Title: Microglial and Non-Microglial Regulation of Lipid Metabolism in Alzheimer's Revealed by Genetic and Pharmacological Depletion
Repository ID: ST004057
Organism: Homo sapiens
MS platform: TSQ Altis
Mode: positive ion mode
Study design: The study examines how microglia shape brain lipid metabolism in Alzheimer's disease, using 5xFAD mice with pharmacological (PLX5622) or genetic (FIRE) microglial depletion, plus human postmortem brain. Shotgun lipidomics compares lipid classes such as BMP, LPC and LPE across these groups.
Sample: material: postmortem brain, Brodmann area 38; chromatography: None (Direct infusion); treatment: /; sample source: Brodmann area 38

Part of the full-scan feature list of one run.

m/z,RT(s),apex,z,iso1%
262.1,10,1.8e6,-,-
264.1,10,1.5e6,-,-
239.1,10,9.9e5,1,8
232.1,10,5.0e5,-,-
237.0,10,4.4e5,1,22
227.0,10,3.9e5,-,-
241.0,10,3.2e5,-,-
393.2,10,3.0e5,-,-
243.0,10,2.4e5,-,-
225.1,10,2.3e5,-,-
259.0,10,1.6e5,-,-
287.2,10,1.4e5,1,21
228.1,10,1.4e5,-,-
226.1,10,1.3e5,-,-
435.2,10,1.2e5,1,39
559.4,10,1.1e5,-,-
557.8,10,1.1e5,-,-
321.1,11,9.1e5,-,-
249.1,11,4.8e5,-,-
251.1,11,2.3e5,-,-
311.2,11,2.3e5,1,19
568.4,11,1.5e5,-,-
570.4,12,1.5e5,-,-
571.3,12,1.2e5,-,-
284.0,13,1.9e6,-,-
285.1,13,6.4e5,1,28
335.1,13,5.5e5,-,-
273.1,13,4.8e5,-,-
327.2,13,2.2e5,-,-
338.0,13,1.9e5,-,-
333.1,13,1.2e5,-,-
229.1,14,1.3e6,-,-
225.0,14,1.9e5,-,-
519.2,14,1.9e5,1,46
517.3,14,1.7e5,-,-
515.3,14,1.6e5,1,30
269.0,14,1.4e5,-,-
598.8,14,1.4e5,-,-
518.3,14,1.3e5,-,-
227.1,14,1.2e5,-,-
514.3,14,1.2e5,-,-
423.2,14,2.9e5,1,25
548.3,14,2.4e5,-,-
546.4,14,2.0e5,-,-
425.2,14,1.8e5,-,-
429.2,14,1.4e5,1,46
559.2,14,1.2e5,-,-
427.3,14,1.1e5,-,-
426.3,14,1.1e5,-,-
553.4,14,1.1e5,1,50
355.1,15,1.8e5,-,-
353.1,15,1.2e5,1,21
301.1,16,6.4e5,1,27
293.1,16,3.8e5,1,20
439.2,16,3.2e5,1,19
327.2,16,2.7e5,1,28
441.2,16,2.4e5,-,-
333.2,16,2.2e5,1,26
438.3,16,2.1e5,-,-
437.2,16,1.9e5,-,-
295.0,16,1.9e5,-,-
329.1,16,1.8e5,1,33
332.2,16,1.2e5,-,-
455.2,16,1.2e5,-,-
377.2,16,1.2e5,1,25
365.1,17,7.0e6,1,25
337.0,17,2.8e6,1,14
335.1,17,5.4e5,1,15
305.1,17,5.0e5,-,-
223.1,17,4.9e5,1,7
225.1,17,2.7e5,-,-
363.2,17,2.4e5,1,12
582.3,17,1.9e5,1,56
575.2,17,1.7e5,-,-
343.2,17,1.6e5,-,-
360.2,17,1.6e5,-,-
589.2,17,1.5e5,-,-
570.8,17,1.5e5,-,-
581.2,17,1.5e5,-,-
576.1,17,1.5e5,1,15
577.4,17,1.5e5,1,55
571.6,17,1.4e5,1,49
369.3,17,1.4e5,-,-
596.5,17,1.3e5,1,56
585.9,17,1.3e5,-,-
586.7,17,1.3e5,-,-
221.1,17,1.2e5,-,-
580.2,17,1.2e5,-,-
279.1,18,2.0e7,1,17
263.1,18,1.3e7,1,15
261.0,18,6.9e6,-,-
245.1,18,2.7e6,1,12
262.1,18,2.3e6,-,-
204.0,18,1.1e6,-,-
239.1,18,8.0e5,1,14
273.1,18,6.8e5,1,22
237.0,18,6.0e5,-,-
249.0,18,5.3e5,-,-
235.0,18,5.3e5,1,13
393.2,18,4.7e5,-,-
241.0,18,4.6e5,-,-
243.0,18,4.3e5,-,-
205.0,18,3.8e5,-,-
253.1,18,3.2e5,-,-
395.2,18,2.6e5,1,24
532.3,18,2.5e5,1,38
242.0,18,2.5e5,-,-
394.2,18,2.3e5,-,-
275.1,18,2.1e5,1,23
244.0,18,2.0e5,-,-
277.1,18,1.9e5,1,27
234.0,18,1.9e5,-,-
238.0,18,1.9e5,-,-
400.0,18,1.8e5,-,-
283.1,18,1.8e5,-,-
271.1,18,1.7e5,1,26
529.0,18,1.7e5,-,-
255.1,18,1.6e5,1,17
525.3,18,1.5e5,-,-
558.3,18,1.5e5,-,-
496.3,18,1.4e5,1,37
207.0,18,1.4e5,-,-
325.2,18,1.3e5,-,-
399.3,18,1.3e5,-,-
405.2,18,1.3e5,-,-
201.0,18,1.3e5,-,-
535.3,18,1.3e5,1,55
537.4,18,1.3e5,-,-
397.2,18,1.2e5,-,-
531.3,18,1.2e5,-,-
559.3,18,1.2e5,-,-
530.0,18,1.2e5,-,-
323.1,18,1.2e5,1,27
448.2,18,1.1e5,-,-
524.4,18,1.1e5,-,-
331.2,18,1.1e5,-,-
268.0,18,1.5e6,1,26
257.1,18,5.6e5,1,16
267.1,18,2.5e5,-,-
259.1,18,1.8e5,-,-
502.3,18,1.2e5,-,-
591.2,19,1.3e5,-,-
209.1,20,1.5e5,1,22
211.0,20,1.3e5,-,-
219.1,20,1.2e5,-,-
365.1,21,7.9e6,1,24
363.3,21,3.9e5,1,14
379.2,21,3.2e5,-,-
519.3,21,2.7e5,1,25
515.3,21,2.6e5,-,-
545.4,21,2.6e5,-,-
369.3,21,2.0e5,-,-
547.4,21,1.7e5,-,-
516.2,21,1.6e5,-,-
563.4,21,1.5e5,-,-
360.1,21,1.5e5,-,-
526.3,21,1.5e5,-,-
566.4,21,1.4e5,-,-
542.9,21,1.4e5,-,-
528.2,21,1.3e5,-,-
517.2,21,1.3e5,-,-
524.2,21,1.3e5,-,-
540.2,21,1.3e5,-,-
521.4,21,1.2e5,-,-
377.1,21,1.2e5,1,27
522.4,21,1.2e5,-,-
567.3,21,1.2e5,1,53
530.2,21,1.2e5,-,-
565.3,21,1.2e5,-,-
361.1,21,1.2e5,-,-
496.3,21,1.1e5,-,-
264.1,22,2.6e6,-,-
283.9,22,2.3e6,1,31
268.0,22,2.3e6,-,-
245.1,22,2.1e6,1,26
321.1,22,1.4e6,1,12
249.1,22,1.2e6,-,-
273.1,22,7.8e5,-,-
335.1,22,5.3e5,1,14
338.0,22,5.1e5,1,35
283.1,22,4.2e5,-,-
251.1,22,3.8e5,-,-
253.1,22,3.6e5,-,-
271.1,22,3.0e5,1,24
311.1,22,2.9e5,-,-
309.1,22,2.9e5,1,22
274.1,22,2.7e5,-,-
331.1,22,2.6e5,-,-
255.0,22,2.5e5,-,-
343.2,22,2.1e5,1,31
313.1,22,2.1e5,1,24
275.1,22,1.9e5,-,-
333.1,22,1.8e5,1,22
569.3,22,1.6e5,1,60
248.0,22,1.6e5,-,-
254.0,22,1.3e5,-,-
315.1,22,1.2e5,-,-
287.1,22,1.2e5,-,-
252.1,22,1.2e5,-,-
279.1,22,1.6e7,1,11
544.3,22,2.1e5,-,-
548.3,22,1.9e5,-,-
549.3,22,1.3e5,-,-
507.3,22,1.2e5,-,-
541.3,22,1.2e5,-,-
349.1,23,4.6e6,1,18
229.1,23,1.7e6,1,12
289.1,23,9.3e5,1,9
239.0,23,6.1e5,1,14
348.2,23,3.9e5,-,-
235.0,23,3.2e5,-,-
307.1,23,2.6e5,1,20
393.2,23,2.6e5,-,-
241.0,23,2.2e5,-,-
237.0,23,2.1e5,-,-
242.0,23,1.6e5,-,-
568.8,23,1.6e5,-,-
243.0,23,1.5e5,-,-
400.1,23,1.5e5,-,-
391.2,23,1.4e5,-,-
405.2,23,1.4e5,-,-
353.1,23,1.4e5,-,-
227.0,23,1.3e5,-,-
537.7,23,1.2e5,-,-
232.0,23,1.2e5,-,-
238.0,23,1.2e5,-,-
347.1,23,1.1e5,-,-
263.1,24,1.3e7,-,-
217.1,24,1.8e6,1,15
265.1,24,6.7e5,1,22
267.1,24,6.0e5,-,-
269.0,24,5.4e5,1,28
293.2,24,3.1e5,1,13
277.1,24,3.0e5,-,-
221.0,24,2.8e5,1,27
216.0,24,2.2e5,-,-
212.1,24,2.2e5,-,-
399.3,24,1.8e5,-,-
397.2,24,1.2e5,-,-
337.0,25,2.5e6,1,15
213.1,25,1.3e6,-,-
327.2,25,5.7e5,1,15
223.0,25,4.7e5,1,6
214.1,25,4.2e5,-,-
335.1,25,3.2e5,-,-
215.1,25,3.1e5,-,-
331.1,25,2.4e5,-,-
582.0,25,2.0e5,1,57
323.1,25,1.7e5,-,-
375.1,25,1.4e5,1,40
220.0,25,1.4e5,-,-
343.1,25,1.3e5,-,-
333.1,25,1.2e5,-,-
577.4,25,1.2e5,-,-
325.2,25,1.1e5,-,-
261.1,26,4.0e6,-,-
301.1,26,2.2e6,1,14
262.1,26,1.9e6,-,-
305.1,26,7.3e5,1,12
297.1,26,4.5e5,1,18
257.1,26,4.4e5,1,12
299.0,26,4.3e5,1,26
304.2,26,3.7e5,-,-
253.1,26,3.1e5,1,28
251.0,26,2.8e5,-,-
502.3,26,2.5e5,1,43
259.1,26,1.9e5,-,-
421.1,26,1.9e5,-,-
563.3,26,1.9e5,-,-
250.1,26,1.5e5,-,-
501.3,26,1.3e5,-,-
510.4,26,1.1e5,-,-
295.1,26,3.9e5,-,-
311.1,26,3.8e5,1,13
400.1,26,2.3e5,-,-
296.1,26,2.1e5,-,-
353.1,26,2.0e5,-,-
404.2,26,1.8e5,-,-
419.3,26,1.7e5,-,-
355.2,26,1.6e5,1,37
403.3,26,1.4e5,-,-
535.3,26,1.4e5,-,-
313.1,26,1.4e5,1,28
524.3,26,1.2e5,-,-
407.1,26,1.2e5,1,39
532.0,26,1.2e5,1,20
525.2,26,1.2e5,-,-
427.2,26,1.1e5,-,-
321.1,27,2.1e6,-,-
246.1,27,5.4e5,-,-
319.1,27,3.2e5,-,-
317.1,27,3.0e5,1,29
243.1,27,1.4e5,-,-
320.1,27,1.3e5,-,-
242.0,27,1.2e5,-,-
379.2,28,6.2e5,1,18
223.1,28,3.5e5,-,-
216.1,28,3.3e5,-,-
215.0,28,2.9e5,-,-
214.1,28,2.7e5,-,-
360.2,28,2.4e5,-,-
367.1,28,2.3e5,1,14
309.1,28,1.9e5,-,-
361.2,28,1.8e5,-,-
357.1,28,1.7e5,1,31
307.1,28,1.7e5,-,-
220.1,28,1.2e5,-,-
229.1,29,2.0e6,1,7
233.0,29,7.0e5,-,-
213.0,29,6.1e5,-,-
393.2,29,5.8e5,1,21
211.1,29,2.7e5,-,-
291.1,29,1.9e5,1,24
391.2,29,1.7e5,-,-
232.0,29,1.4e5,-,-
413.2,29,1.3e5,-,-
392.1,29,1.3e5,-,-
575.4,29,1.2e5,-,-
423.2,29,1.2e5,-,-
516.2,29,1.2e5,-,-
581.3,29,1.2e5,-,-
349.1,30,4.0e6,1,12
363.2,30,5.4e5,1,26
239.0,30,5.1e5,-,-
348.2,30,2.7e5,-,-
235.1,30,2.4e5,-,-
502.3,30,1.9e5,-,-
369.2,30,1.8e5,1,28
237.0,30,1.8e5,-,-
503.3,30,1.5e5,-,-
564.5,30,1.4e5,-,-
504.2,30,1.3e5,1,52
347.2,30,1.3e5,-,-
421.2,30,1.3e5,-,-
568.0,30,1.2e5,-,-
207.0,30,6.6e5,1,7
205.0,30,5.6e5,-,-
209.0,30,3.5e5,1,19
206.0,30,2.3e5,-,-
212.1,30,1.9e5,-,-
473.2,30,1.5e5,1,45
496.3,30,1.3e5,-,-
482.3,30,1.3e5,-,-
481.2,30,1.2e5,-,-
497.1,30,1.2e5,-,-
565.4,30,1.2e5,-,-
321.1,31,2.4e6,1,14
327.1,31,8.1e5,1,13
551.3,31,2.9e5,-,-
319.1,31,2.8e5,-,-
519.2,31,2.5e5,1,46
329.1,31,2.4e5,1,13
569.3,31,2.3e5,-,-
552.3,31,1.9e5,-,-
590.5,31,1.7e5,-,-
570.3,31,1.6e5,-,-
554.2,31,1.5e5,-,-
572.2,31,1.5e5,-,-
567.4,31,1.5e5,-,-
582.2,31,1.4e5,-,-
571.4,31,1.3e5,-,-
579.2,31,1.3e5,-,-
553.3,31,1.3e5,-,-
325.2,31,1.2e5,-,-
437.2,31,1.2e5,-,-
584.2,31,1.1e5,-,-
561.3,31,1.1e5,-,-
586.4,31,1.1e5,-,-
365.1,32,7.8e6,1,17
360.2,32,2.9e5,-,-
508.1,32,2.5e5,1,34
361.1,32,2.3e5,-,-
522.3,32,2.1e5,1,30
594.2,32,1.8e5,-,-
593.3,32,1.7e5,-,-
595.2,32,1.6e5,-,-
591.6,32,1.4e5,-,-
500.4,32,1.4e5,-,-
592.4,32,1.4e5,-,-
548.2,32,1.3e5,-,-
521.3,32,1.2e5,-,-
596.6,32,1.2e5,-,-
518.4,32,1.2e5,-,-
597.3,32,1.1e5,-,-
337.0,33,3.3e6,1,15
268.0,33,1.6e6,1,14
239.1,33,8.1e5,-,-
267.1,33,4.1e5,-,-
265.1,33,3.8e5,1,20
237.1,33,3.5e5,-,-
201.1,33,3.1e5,-,-
241.1,33,2.8e5,-,-
343.2,33,2.7e5,-,-
335.1,33,2.6e5,1,19
413.2,33,2.4e5,1,43
333.2,33,2.1e5,-,-
544.3,33,2.0e5,1,51
550.3,33,1.8e5,-,-
409.2,33,1.6e5,-,-
537.6,33,1.5e5,-,-
